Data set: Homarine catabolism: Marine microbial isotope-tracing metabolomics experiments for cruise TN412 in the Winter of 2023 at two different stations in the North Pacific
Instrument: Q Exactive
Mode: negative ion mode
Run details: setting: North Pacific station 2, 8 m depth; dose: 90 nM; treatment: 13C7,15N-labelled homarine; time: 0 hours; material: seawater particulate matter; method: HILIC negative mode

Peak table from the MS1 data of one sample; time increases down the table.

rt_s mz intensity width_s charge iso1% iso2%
1086 135.944 4.3e5 71 - - -
1086 61.017 4.0e5 4 - - -
1086 140.965 1.5e5 326 - - -
1086 191.975 1.2e5 369 - - -
1086 158.046 1.1e5 8 - - -
1086 199.062 6.8e4 15 - - -
1086 255.100 5.9e4 82 - - -
1086 217.084 5.2e4 7 - - -
1086 224.094 4.4e4 10 - - -
1086 214.933 4.1e4 12 - - -
1086 112.051 4.1e4 13 - - -
1086 142.040 1.1e5 9 - - -
1086 203.093 1.0e5 21 - - -
1086 220.084 6.5e4 16 - - -
1086 174.974 4.0e4 39 - - -
1086 186.067 3.9e4 5 - - -
1087 189.078 2.7e5 31 - - -
1087 99.019 2.2e5 32 - - -
1087 119.060 1.3e5 65 - - -
1087 61.027 5.7e4 19 - - -
1087 164.057 5.6e4 15 - - -
1087 134.054 5.3e4 11 - - -
1087 178.073 4.5e4 6 - - -
1087 139.062 4.1e4 19 - - -
1088 124.051 4.3e5 32 - - -
1088 198.078 1.9e5 31 - - -
1088 190.073 1.6e5 17 - - -
1088 110.043 1.5e5 9 - - -
1088 96.008 1.5e5 31 - - -
1088 108.039 1.4e5 9 - - -
1088 127.050 1.3e5 8 - - -
1088 68.024 6.2e4 10 - - -
1088 164.065 6.1e4 47 - - -
1088 99.055 5.6e4 13 - - -
1088 118.004 5.5e4 7 - - -
1088 148.070 4.6e4 7 - - -
1088 218.105 4.4e4 52 - - -
1088 146.046 4.3e4 12 - - -
1088 192.089 4.2e4 9 - - -
1088 237.089 4.2e4 15 - - -
1088 215.068 4.1e4 28 - - -
1088 182.047 4.1e4 7 - - -
1091 190.918 6.5e4 13 - - -
1091 241.084 6.5e4 54 - - -
1091 168.077 5.3e4 20 - - -
1091 124.059 5.0e4 7 - - -
1091 131.060 3.9e4 25 - - -
1093 184.937 5.5e4 29 - - -
1094 137.940 1.7e5 32 - - -
1097 153.030 4.5e4 68 - - -
1098 137.940 1.8e5 34 - - -
1098 226.073 4.6e4 18 - - -
1098 241.923 4.5e4 10 - - -
1098 149.071 4.1e4 14 - - -
1099 119.048 4.7e4 30 - - -
1099 194.906 5.4e4 34 - - -
1101 61.001 2.7e5 4 - - -
1101 167.057 5.3e4 66 - - -
1101 172.070 5.2e4 49 - - -
1101 112.998 4.6e4 29 - - -
1102 93.033 1.3e5 16 - - -
1102 212.237 4.0e4 6 - - -
1103 61.027 6.5e4 22 - - -
1104 184.937 7.1e4 18 - - -
1105 113.035 1.4e5 38 - - -
1105 228.089 1.2e5 13 - - -
1105 137.071 6.0e4 20 - - -
1105 218.068 5.1e4 66 - - -
1105 126.019 4.1e4 38 - - -
1105 69.016 4.0e4 13 - - -
1106 165.077 1.1e5 11 - - -
1106 137.046 9.7e4 16 - - -
1106 115.050 5.7e4 22 - - -
1106 182.047 4.6e4 11 - - -
1106 178.073 4.5e4 36 - - -
1106 237.089 4.0e4 17 - - -
1106 119.043 3.9e4 22 - - -
1107 117.020 1.2e5 7 - - -
1107 104.024 1.1e5 12 - - -
1107 204.089 9.6e4 8 - - -
1107 61.003 8.9e4 16 - - -
1107 146.046 6.0e4 10 - - -
1107 93.019 4.6e4 38 - - -
1107 246.100 4.3e4 6 - - -
1107 108.032 4.1e4 11 - - -
1107 66.017 4.1e4 6 - - -
1107 80.024 4.1e4 20 - - -
1108 147.030 8.5e4 19 - - -
1108 215.069 4.4e4 6 - - -
1108 230.967 4.1e4 12 - - -
1109 214.081 9.8e4 59 - - -
1110 61.017 3.8e5 6 - - -
1110 73.016 1.2e5 15 - - -
1110 115.014 7.5e4 28 - - -
1110 190.062 6.9e4 69 - - -
1110 232.084 6.5e4 20 - - -
1110 213.089 6.0e4 8 - - -
1110 125.071 5.7e4 10 - - -
1110 118.004 5.6e4 25 - - -
1110 176.065 5.5e4 18 - - -
